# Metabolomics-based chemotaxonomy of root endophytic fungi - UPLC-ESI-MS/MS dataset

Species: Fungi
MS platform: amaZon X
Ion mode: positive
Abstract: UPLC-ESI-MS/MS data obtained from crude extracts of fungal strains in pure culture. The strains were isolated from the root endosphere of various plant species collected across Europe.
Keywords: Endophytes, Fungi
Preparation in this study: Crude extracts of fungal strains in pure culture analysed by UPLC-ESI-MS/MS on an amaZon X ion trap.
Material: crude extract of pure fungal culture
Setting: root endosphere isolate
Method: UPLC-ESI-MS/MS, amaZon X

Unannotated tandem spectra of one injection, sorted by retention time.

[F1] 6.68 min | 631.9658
- large (over 20%): 442.1102,612.2129,613.2249,614.1727
- medium (5 to 20%): 386.1203,443.1432,460.1605,584.2285,594.2426,596.2592,615.2131
- small (up to 5%): 322.1690,387.1528,404.1525,444.1122,461.1207,567.2350,570.1790,586.2582,595.2290,602.2281,616.1868

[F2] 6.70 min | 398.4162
- large (over 20%): 379.2135,380.2302,381.1940
- medium (5 to 20%): 155.0140,232.0790,238.1053,244.1926,253.1698,263.1372,267.2512,271.0671,309.1506,310.1134,337.1551,353.1121,355.0343,361.1836,363.1399,367.1804,378.7806,382.1235,383.1640

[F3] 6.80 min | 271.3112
- large (over 20%): 251.1047,254.2405,261.9910
- medium (5 to 20%): 209.0838,224.1136,225.0195,253.1467

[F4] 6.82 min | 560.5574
- large (over 20%): 428.2314,541.2126,542.2074,543.0830,544.2668
- medium (5 to 20%): 303.0961,312.0991,333.1288,426.2253,427.1783,429.2653,430.2898,446.2165,475.1852,496.0990,515.3566,516.1239,523.1473,525.1471,543.2715,546.2149
- small (up to 5%): 388.0827

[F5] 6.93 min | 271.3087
- large (over 20%): 122.8656,123.1528,159.1468,168.1156,170.0843,186.1563,187.9905,211.0605,218.2073,225.9908,251.0874,252.0770,253.1623,254.1140,257.0190,257.9943
- medium (5 to 20%): 111.1294,144.1430,180.0525,217.2397,235.1629,242.1465

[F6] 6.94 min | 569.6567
- large (over 20%): 284.2032,286.1841,344.2279,495.3203,550.2603,551.2490,552.2476,553.3007
- medium (5 to 20%): 250.1889,268.1109,285.2123,287.1524,378.1873,414.0423,422.2647,423.1667,477.3386,496.3575,533.2926,534.2587,535.1885,549.9343

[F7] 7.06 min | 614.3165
- large (over 20%): 578.1761,596.2122,597.1962
- medium (5 to 20%): 426.1189,534.2339,568.2105,579.1560,595.1700,598.1886
- small (up to 5%): 362.1023,370.0863,388.1383,480.0807,511.3030,526.0261,542.2399,543.1849,550.0109,555.4612,560.2551,579.2932,594.8024

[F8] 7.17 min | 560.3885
- large (over 20%): 428.2349,429.2328,541.1894,542.2280,543.2381
- medium (5 to 20%): 305.1578,331.1699,333.1804,449.2247,497.2659,513.1223,514.0427,515.2415,523.1619,524.3004,525.2939,529.1505,541.5747,544.1804
- small (up to 5%): 398.2955,480.2373,506.2130

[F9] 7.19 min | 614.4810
- large (over 20%): 596.2532,598.1979
- medium (5 to 20%): 444.1041,570.2368,578.2003,595.2434,597.2018
- small (up to 5%): 244.1729,335.1440,336.1429,442.1569,552.2219,568.2764,577.2065,579.2261,580.2174

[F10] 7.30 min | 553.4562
- large (over 20%): 244.1383,268.1271,384.1815,534.2690,535.2222,536.2592,537.2309
- medium (5 to 20%): 245.0605,250.0934,284.1202,286.1528,291.1286,328.2849,333.1695,344.2053,364.1969,366.2287,381.2318,494.1211,516.2849,517.1464,518.2431

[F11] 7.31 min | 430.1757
- large (over 20%): 312.1035,313.1170
- medium (5 to 20%): 411.2428,412.1622,413.1929
- small (up to 5%): 137.1304,294.1209,295.0995,297.0809,310.0696,314.1329,330.1212,342.0545,359.1600,369.1671,384.1678,395.2570,396.2441,403.2432,410.1609

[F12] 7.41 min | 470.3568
- large (over 20%): 244.1421,300.1279,352.2128,452.2183,453.2134
- medium (5 to 20%): 226.1395,238.1550,254.0901,282.1018,342.1196,353.2121,434.2531,442.2343,450.1971,451.2178,454.2522
- small (up to 5%): 236.0712,245.0953,264.0677,301.1118,334.2206,343.1453

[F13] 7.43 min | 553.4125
- large (over 20%): 244.0992,284.1593,380.2301,424.2989,493.1093,534.2670,535.2725,536.3011,537.1646
- medium (5 to 20%): 158.1876,268.1827,270.2205,286.1297,328.2381,378.3319,384.1866,396.1906,438.1819,486.2253,516.3060,517.2249,518.2822

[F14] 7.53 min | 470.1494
- large (over 20%): 342.1171,352.2010,450.2047,451.2544,452.1827,453.2377
- medium (5 to 20%): 209.1507,244.1148,282.1045,296.2817,300.0394,310.1082,328.1880,343.1638,353.2133,391.2892,407.2978,409.1778,434.2589,435.1991,436.1112,454.2221

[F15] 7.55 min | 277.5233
- large (over 20%): 135.1310,149.1154,161.0910,163.1449,165.0208,175.0874,177.1110,207.1253,213.1883,221.1848,241.1264,243.1626,259.1046,261.2096
- medium (5 to 20%): 125.1057,185.0765,189.1001,193.1037,217.1195,231.2400,235.1024,249.1190

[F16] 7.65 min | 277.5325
- large (over 20%): 121.1618,139.1149,147.1300,149.1698,159.1571,161.1161,163.1341,165.1237,175.1310,217.1635,221.1268,231.2173,235.1284,241.1575,259.1855
- medium (5 to 20%): 135.1316,171.0882,177.1012,185.1501,193.1062,207.1150,260.1668

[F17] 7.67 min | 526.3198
- large (over 20%): 356.1265,507.2016,508.2141,509.1833,510.1853
- medium (5 to 20%): 238.1607,277.0222,300.1147,301.0836,399.1035,465.2220,466.0465,467.2046,479.1925,480.2250,481.2230,489.2723,490.3332,498.2260,499.1873,509.7238,516.1757

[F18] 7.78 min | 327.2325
- large (over 20%): 218.9523,237.0108,241.2570,309.1922
- medium (5 to 20%): 140.1394,159.2065,199.0244,200.9595,213.1971,214.1959,245.9722,265.1783,266.1154,271.1569,281.2366,294.2175,307.2216,308.0903,310.2382,311.3350,314.9735,316.0532

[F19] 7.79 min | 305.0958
- large (over 20%): 109.1290,183.0508,197.0750,217.0594,231.0668,235.0549,259.0762,263.0741,277.1252,287.0704
- medium (5 to 20%): 159.1194,171.0747,177.0358,189.1052,203.0750,209.0694,213.1273,214.9843,260.0367,269.0777,285.1122,288.0992

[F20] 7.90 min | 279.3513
- large (over 20%): 127.1270,135.1294,153.1270,233.2089,243.1983,261.1661
- medium (5 to 20%): 105.1369,109.1419,121.0946,123.1092,137.1768,147.1657,149.1305,151.1589,161.1658,163.0993,175.1457,177.1290,195.0510,219.1509,244.2249,262.2295

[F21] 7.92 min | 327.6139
- large (over 20%): 213.2203,241.2031,285.0841,291.2327,308.2395,309.1557,310.2341,311.1791
- medium (5 to 20%): 123.1012,130.1723,137.1435,152.1137,182.8970,199.2280,209.9908,215.0384,217.0291,243.1360,245.9906,260.1155,282.2010,317.1467

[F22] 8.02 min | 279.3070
- large (over 20%): 147.1793,180.0799,219.0380,233.2927,243.1988,245.1998,261.1686,263.1412
- medium (5 to 20%): 107.0292,121.0578,127.0082,133.1648,136.1176,137.0854,151.0943,153.0952,161.2119,165.1183,195.1133,206.9210,209.1315,251.0490

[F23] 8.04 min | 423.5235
- large (over 20%): 295.1089,387.2358,404.2569,405.2307,406.2053,407.1808
- medium (5 to 20%): 203.1143,211.0546,229.0975,247.1291,263.1122,265.1268,327.2115,335.1998,338.2006,351.0569,352.1579,365.1834,369.0912,377.2064,388.2293,389.2682

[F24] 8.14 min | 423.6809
- large (over 20%): 337.1962,404.1370,405.1910,406.2026,407.2162
- medium (5 to 20%): 252.9492,263.0950,265.0638,267.0402,279.1196,283.1112,309.1562,311.1450,350.1119,359.2080,367.2542,371.2130,377.2459,380.1086,382.0329,387.2557,393.4262

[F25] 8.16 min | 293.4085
- large (over 20%): 159.1428,163.0939,248.1033,275.1402,276.1657,277.2136
- medium (5 to 20%): 139.0209,147.0557,149.1120,157.0835,175.1156,179.2021,187.1403,191.0783,197.0418,215.1854,247.1457,249.0811,257.1437,259.1055,274.1110,283.9932

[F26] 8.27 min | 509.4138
- large (over 20%): 249.0836,283.0357,447.1316,490.2216,491.1880,492.1063,493.1911
- medium (5 to 20%): 265.0295,294.1432,345.1305,353.0286,354.0724,403.1752,411.0853,437.0504,445.0051,449.1445,451.1261,462.0677,464.1961,475.2879,479.2493

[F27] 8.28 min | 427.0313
- large (over 20%): 245.1665
- medium (5 to 20%): 174.1216,246.1647
- small (up to 5%): 409.2435

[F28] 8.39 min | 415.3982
- large (over 20%): 119.1030,295.0792,397.1329
- medium (5 to 20%): 120.0927,127.0225,133.0686,145.0214,246.9223,277.0634,279.0553,296.0612
- small (up to 5%): 158.1467,259.0265,278.0873,398.0820

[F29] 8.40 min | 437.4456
- large (over 20%): 303.0604,420.2208
- medium (5 to 20%): 158.9905,207.0744,243.0538,295.2162,304.0624,305.1809,402.2659,419.1977
- small (up to 5%): 192.0835,228.1775,234.9904,257.0530,261.0530,324.2094,326.0529,331.0846,401.2718,416.6689,418.3062,421.1805

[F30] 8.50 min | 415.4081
- large (over 20%): 119.1338,295.0710
- medium (5 to 20%): 120.0974,133.0749,247.0484,277.0482,397.1884
- small (up to 5%): 117.0432,127.0782,151.1013,259.0447,278.1158,279.1525,296.1132,398.1430

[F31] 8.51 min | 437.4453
- large (over 20%): 303.0811,420.2297,421.2156
- medium (5 to 20%): 402.1897,418.3415
- small (up to 5%): 210.0850,304.0856,356.2772,377.1732,403.2596,407.0650,419.1847

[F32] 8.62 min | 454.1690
- large (over 20%): 326.1427,343.2700,434.2132,435.2051,436.2594,437.2386
- medium (5 to 20%): 177.0862,240.2122,279.1697,308.0558,327.0933,336.2551,350.0918,366.2273,367.1877,379.2214,384.2339,393.1790,407.2397,411.2220,418.2559,419.2668

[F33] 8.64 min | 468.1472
- large (over 20%): 279.1920,294.2270,342.1318,407.2571,448.1858,449.2082,450.1786,451.2235
- medium (5 to 20%): 277.2066,295.2128,324.0758,334.2520,335.2647,367.1562,389.2912,391.2502,409.2139,422.3329,424.1511,428.1776,448.4543,452.2381

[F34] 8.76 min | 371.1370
- large (over 20%): 268.2312,351.1191,352.1879
- medium (5 to 20%): 177.0010,211.0823,212.9550,228.9812,230.9252,236.0128,237.0530,243.0316,261.1323,269.1635,313.1064,314.0427,314.9475,326.8427,327.0681,329.0529,335.2063,349.1688,353.0563

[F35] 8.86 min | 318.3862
- large (over 20%): 282.2829,299.1438,300.2573
- medium (5 to 20%): 219.0663,245.2508,255.9595,265.1938,289.0758,301.2647
- small (up to 5%): 188.0179,194.9910,203.9903,204.9976,209.2406,216.0531,221.0699,226.1781,229.0706,261.0329,281.1538,283.2958,307.8969

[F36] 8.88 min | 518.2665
- large (over 20%): 184.0784,500.2830,501.2969
- medium (5 to 20%): 460.1480,499.2914
- small (up to 5%): 265.0049,310.2073,335.1166,417.1034,418.0521,419.1441,426.4008,464.3752,471.9974,474.2189,481.2345,481.9156,482.2258,485.1925,491.1385,498.9240,501.9744

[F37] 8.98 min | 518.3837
- large (over 20%): 184.0821,500.2556,501.2615
- small (up to 5%): 498.1920,499.1925,502.3367

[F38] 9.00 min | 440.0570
- large (over 20%): 422.2805,423.2308
- medium (5 to 20%): 350.2740,368.2133,379.2179,405.1890,420.2782,421.2511
- small (up to 5%): 161.0800,245.1990,281.1072,285.1750,299.0637,313.1143,351.1844,368.4121,369.2330,380.2332,382.2150,396.2532,403.2429,424.2721

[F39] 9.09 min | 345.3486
- large (over 20%): 259.0465,301.1689,313.1299
- medium (5 to 20%): 264.0939,269.1474,295.0463,302.0966,314.1546,327.1177
- small (up to 5%): 191.0312,199.0274,273.1258,326.2577,328.0053

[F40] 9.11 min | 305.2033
- large (over 20%): 127.1008,205.0730,223.0506,235.0658,273.1124
- medium (5 to 20%): 159.0778,177.1033,203.0589,206.0463,212.2620,245.2398,287.1609
- small (up to 5%): 135.0902,149.0825,187.0445,189.1763,224.0270,227.0598,231.2042,236.1007,277.1665,288.0690

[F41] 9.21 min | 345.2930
- large (over 20%): 301.1595,313.0775,327.0781
- medium (5 to 20%): 185.1266,199.1247,225.1628,232.0528,244.9404,255.2041,256.2585,259.0943,264.0978,280.1955,282.2112,295.0642,296.1047,302.1906,305.0434,307.2008,314.0942,326.2531,328.1681

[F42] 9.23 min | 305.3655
- large (over 20%): 127.0024,191.1104,191.9907,205.0662,212.1555,223.0049,234.1071,235.0330,258.0199,259.1111,273.1728,274.0735,275.9608,277.0406,286.3461,287.1288,289.0874
- medium (5 to 20%): 169.0941,223.1581,231.1086,246.2092,248.9282

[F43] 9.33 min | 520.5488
- large (over 20%): 184.0571,502.2945,503.2681
- medium (5 to 20%): 185.0909
- small (up to 5%): 504.2425

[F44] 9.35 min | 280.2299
- large (over 20%): 245.2243,263.2119
- medium (5 to 20%): 109.1467,121.1500,123.1146,135.1121,147.1769,149.1405,151.1411,161.1274,163.1484,165.1541,175.1641,179.1791,189.1520,193.1155,217.1985,243.2017,246.1928,261.1711,262.2530,264.1562

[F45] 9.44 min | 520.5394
- large (over 20%): 184.0687,502.2912,503.2124
- medium (5 to 20%): 185.0802,501.1684,504.2969
- small (up to 5%): 331.1083

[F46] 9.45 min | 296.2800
- large (over 20%): 261.1906,279.1978
- medium (5 to 20%): 127.1046,135.1202,243.1806,280.2247
- small (up to 5%): 133.1530,137.1651,153.1305,169.1277,170.1693,195.1544,233.1849,262.2277,278.2629

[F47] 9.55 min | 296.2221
- large (over 20%): 141.1450,261.1984,277.1865,279.1783
- medium (5 to 20%): 121.1529,183.1294,193.1186,195.1481,243.1461,249.2195,262.1572,278.1929,280.2061
- small (up to 5%): 109.1361,119.1287,135.1604,137.1374,139.1490,149.0849,179.2010,181.1498,233.2854

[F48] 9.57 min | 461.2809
- large (over 20%): 255.0981,305.0769
- medium (5 to 20%): 304.0966,306.0686
- small (up to 5%): 202.1415,256.1493,307.1104,441.3220

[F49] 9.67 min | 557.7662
- large (over 20%): 503.4407,521.4037,522.4200,539.3724,540.4345
- medium (5 to 20%): 273.1525,303.2596,313.1802,317.2707,347.2851,359.2904,383.2955,391.2568,401.3903,409.2938,423.3466,433.3662,445.3505,475.4380,512.1792,538.1254,541.2988

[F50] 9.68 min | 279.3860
- large (over 20%): 109.1416,137.1128,149.1057,151.1466,163.1625,173.1391,177.1704,179.1518,181.1430,187.1604,195.1167,209.1032,223.1242,243.1514,261.1992
- medium (5 to 20%): 145.1448,147.1226,159.1361,161.1102,165.1494,191.1304,263.2408

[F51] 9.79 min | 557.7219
- large (over 20%): 313.0806,353.1323,424.3590,538.2479,539.2861,540.3231,541.2122
- medium (5 to 20%): 318.1276,475.0604,495.1011,499.1781,509.9586,512.2094,513.2313,520.1938,521.4000,522.1542,522.3699,523.2151,547.1307,547.6184,548.4744

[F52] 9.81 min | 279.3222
- large (over 20%): 109.0798,121.1042,123.1195,135.0467,137.1395,147.0975,151.1693,161.1645,165.0870,167.0832,173.0854,177.1204,195.0986,219.0022,243.1701,245.1773,261.1596,262.1486,263.2215
- medium (5 to 20%): 133.1345,234.2309,260.2390

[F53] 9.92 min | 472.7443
- large (over 20%): 216.1237,359.1812,427.3266,444.2625,453.2611,454.2306,455.2248,456.2941
- medium (5 to 20%): 177.1243,213.1906,277.1935,294.1916,313.1755,320.1774,360.0981,412.2473,428.3484,429.3345,435.2495,436.2902,437.2096,454.4651

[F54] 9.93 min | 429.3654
- large (over 20%): 176.0837,247.1500,411.2741,412.2935
- medium (5 to 20%): 161.0962,175.0714,216.0849,246.1074,248.1639,318.2802,340.2025,383.2820,410.2611,413.2809
- small (up to 5%): 171.1594,177.1464,217.1758,228.1782,231.0756,245.1606,392.0994,393.2126

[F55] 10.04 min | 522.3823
- large (over 20%): 184.0418,504.2586,505.2861,506.2674
- medium (5 to 20%): 479.2414,480.0691,503.3883
- small (up to 5%): 185.0558,186.2055,269.1260,291.1400,314.1466,379.1738,393.1459,395.3552,460.0218,475.3968,480.2286,485.1516,486.3272,503.1193,513.3343

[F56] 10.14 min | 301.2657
- large (over 20%): 245.0125
- medium (5 to 20%): 170.9317,233.1468,246.0743,281.1497,283.0632
- small (up to 5%): 113.9904,148.0839,244.1511,256.0215,257.0533,263.1468,276.8965,280.0530,282.1471,282.7155

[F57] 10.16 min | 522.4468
- large (over 20%): 184.0600,504.3203,505.2697
- small (up to 5%): 367.0454,479.1212,502.2779,503.3499,506.3128

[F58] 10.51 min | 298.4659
- large (over 20%): 183.1434,279.1919
- medium (5 to 20%): 184.1632,261.1625,280.1845
- small (up to 5%): 251.2697

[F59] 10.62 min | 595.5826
- large (over 20%): 243.1260,331.1346,375.1593,469.2094,470.2040,509.2100,510.1783,576.2737,577.1695,578.3062
- medium (5 to 20%): 199.0678,214.1067,259.0054,271.1469,303.0406,315.1279,332.0964,347.1329,471.2037,494.2036,575.9818,579.1578

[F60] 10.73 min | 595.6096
- large (over 20%): 331.1029,469.2236,509.2325,576.3219,577.2223,578.2687,579.1524
- medium (5 to 20%): 199.1998,243.0816,271.1294,347.1365,368.2549,375.1514,470.1348,514.1160,533.2814,548.2146,552.3347,553.1685,559.2831,561.4230,575.2327

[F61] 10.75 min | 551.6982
- large (over 20%): 287.1697,425.1929,448.1275,465.2246,510.1580,532.2589,533.2120,534.2344,535.1920
- medium (5 to 20%): 271.0788,335.1266,466.1877,469.1465,493.3141,494.1342,507.2163,509.1392,515.2328,530.0733,530.3975,530.8920,531.8054

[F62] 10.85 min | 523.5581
- large (over 20%): 479.2385,480.2170,505.2638,506.3099
- medium (5 to 20%): 184.0860,189.1225,231.1819,365.0940,369.3469,385.2999,387.2989,461.2529,463.3130,481.1847,504.3201,507.3857
- small (up to 5%): 245.1536,269.2233,313.1141,397.1425,425.2070,451.3054

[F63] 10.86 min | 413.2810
- large (over 20%): 269.0914,376.2377,394.2763,395.2215,397.0436
- medium (5 to 20%): 143.0317,145.0841,157.1093,197.0999,199.0622,207.1096,215.0521,253.0620,267.1470,297.1362,324.1171,343.0059,367.2313,376.9605,377.1997,393.3759,396.1142
